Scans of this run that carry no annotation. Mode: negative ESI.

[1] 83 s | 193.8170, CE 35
strong (>30%): 158.8465
medium (5-30%): 149.6132 149.6226
weak (<5%): 78.9588 149.6319

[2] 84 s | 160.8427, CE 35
strong (>30%): 89.0242 160.8416
medium (5-30%): 41.9036 44.9979 75.8834 92.9278 155.0874 157.8998

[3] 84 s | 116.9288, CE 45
strong (>30%): 99.9255
medium (5-30%): 116.9282

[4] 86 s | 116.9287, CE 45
strong (>30%): 100.9256

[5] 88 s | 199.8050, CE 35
strong (>30%): 162.8389 164.8358
medium (5-30%): 93.9089 109.9033
weak (<5%): 199.8049

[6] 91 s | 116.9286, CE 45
strong (>30%): 99.9255
medium (5-30%): 116.9281

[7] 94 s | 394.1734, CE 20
strong (>30%): 225.0540
medium (5-30%): 145.9303
weak (<5%): 302.1622

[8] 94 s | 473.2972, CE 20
strong (>30%): 225.0539 304.1776
medium (5-30%): 302.1621 305.1808
weak (<5%): 211.0382 226.0566 348.1678

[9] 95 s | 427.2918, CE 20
strong (>30%): 304.1776
medium (5-30%): 211.0378 258.1720 302.1618

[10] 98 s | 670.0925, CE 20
strong (>30%): 323.0277
medium (5-30%): 346.0550

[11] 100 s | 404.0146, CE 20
strong (>30%): 346.0551
medium (5-30%): 78.9587 116.9284 347.0581 368.0363 404.0143
weak (<5%): 134.0470 306.0761 392.3428

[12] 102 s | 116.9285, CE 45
strong (>30%): 99.9254
medium (5-30%): 116.9281

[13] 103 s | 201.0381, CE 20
strong (>30%): 89.0241

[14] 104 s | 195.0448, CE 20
strong (>30%): 88.0148 88.0481 89.0210 112.0148 113.0210 114.0273
medium (5-30%): 60.0531 61.0594 87.0418 89.0543 90.0273 132.0379 195.0446

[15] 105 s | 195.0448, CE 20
strong (>30%): 89.0210 89.0514 90.0244 113.0180 114.0243 115.0306
medium (5-30%): 60.0531 61.0565 87.0418 88.0147 88.0451 88.0480 89.0181 89.0544 90.0274 90.0576 91.0306 112.0147 113.0214 124.1216 133.0411

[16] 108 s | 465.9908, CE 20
strong (>30%): 288.0147 332.0046
medium (5-30%): 221.0352 221.9763 261.9688 262.9749 272.0198 306.0255 311.9817 316.0095 333.0092 359.9992 375.9942
weak (<5%): 176.9789 195.0441 289.0174 422.0000

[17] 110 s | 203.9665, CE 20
strong (>30%): 89.9407 133.9969 149.9919 159.9762
medium (5-30%): 65.0886 95.0096 121.0405 149.8590 158.0163

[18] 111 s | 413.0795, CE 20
strong (>30%): 195.0444

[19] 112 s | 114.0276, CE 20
strong (>30%): 68.9955 69.9988
medium (5-30%): 114.0272

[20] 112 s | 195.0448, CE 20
strong (>30%): 88.0148 88.0481 89.0210 112.0148 113.0210 114.0273
medium (5-30%): 60.0531 61.0594 87.0418 89.0543 90.0273 132.0379 195.0446

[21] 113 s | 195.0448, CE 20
strong (>30%): 89.0210 89.0514 90.0243 113.0180 114.0243 115.0306
medium (5-30%): 60.0531 87.0418 88.0148 88.0451 88.0481 89.0181 89.0545 90.0274 90.0576 91.0306 112.0148 113.0213 133.0412 160.8416
weak (<5%): 61.0566 61.0594

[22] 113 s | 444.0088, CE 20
strong (>30%): 203.9658 266.0326
medium (5-30%): 159.9762 178.0533 187.9710 204.9734 206.0149 221.9767 222.0430 292.0121 310.0232 337.9845
weak (<5%): 133.9968 265.9660

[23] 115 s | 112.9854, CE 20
strong (>30%): 68.9954

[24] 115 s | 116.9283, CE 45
strong (>30%): 99.9254
medium (5-30%): 116.9281

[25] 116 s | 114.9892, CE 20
strong (>30%): 68.9954

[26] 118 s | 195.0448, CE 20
strong (>30%): 88.0147 88.0480 89.0210 112.0147 113.0209 114.0272
medium (5-30%): 60.0531 61.0594 87.0417 89.0543 90.0272 104.9286 132.0377 195.0443

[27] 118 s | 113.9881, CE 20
strong (>30%): 68.9955 69.9988
medium (5-30%): 113.9886

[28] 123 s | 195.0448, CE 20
strong (>30%): 88.0147 88.0480 89.0210 112.0146 113.0209 114.0272
medium (5-30%): 60.0531 61.0594 87.0417 89.0543 90.0273 104.9286 132.0377 195.0442

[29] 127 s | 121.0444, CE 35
strong (>30%): 77.0543

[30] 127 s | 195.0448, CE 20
strong (>30%): 88.0147 88.0480 89.0210 112.0146 113.0209 114.0272
medium (5-30%): 60.0531 61.0594 87.0417 89.0543 90.0273 104.9286 132.0377 195.0441
weak (<5%): 96.9692

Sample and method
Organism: Homo sapiens
Mass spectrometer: Thermo Orbitrap Fusion Lumos Tribrid
Preparation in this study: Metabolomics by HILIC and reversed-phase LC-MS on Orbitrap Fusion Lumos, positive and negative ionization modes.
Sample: material: CAR-T cells; health: leukemia, short-term responder to CD19 CAR T therapy; method: reversed-phase negative mode; treatment: rapamycin (mTOR inhibitor); outcome: Short term responders
Title: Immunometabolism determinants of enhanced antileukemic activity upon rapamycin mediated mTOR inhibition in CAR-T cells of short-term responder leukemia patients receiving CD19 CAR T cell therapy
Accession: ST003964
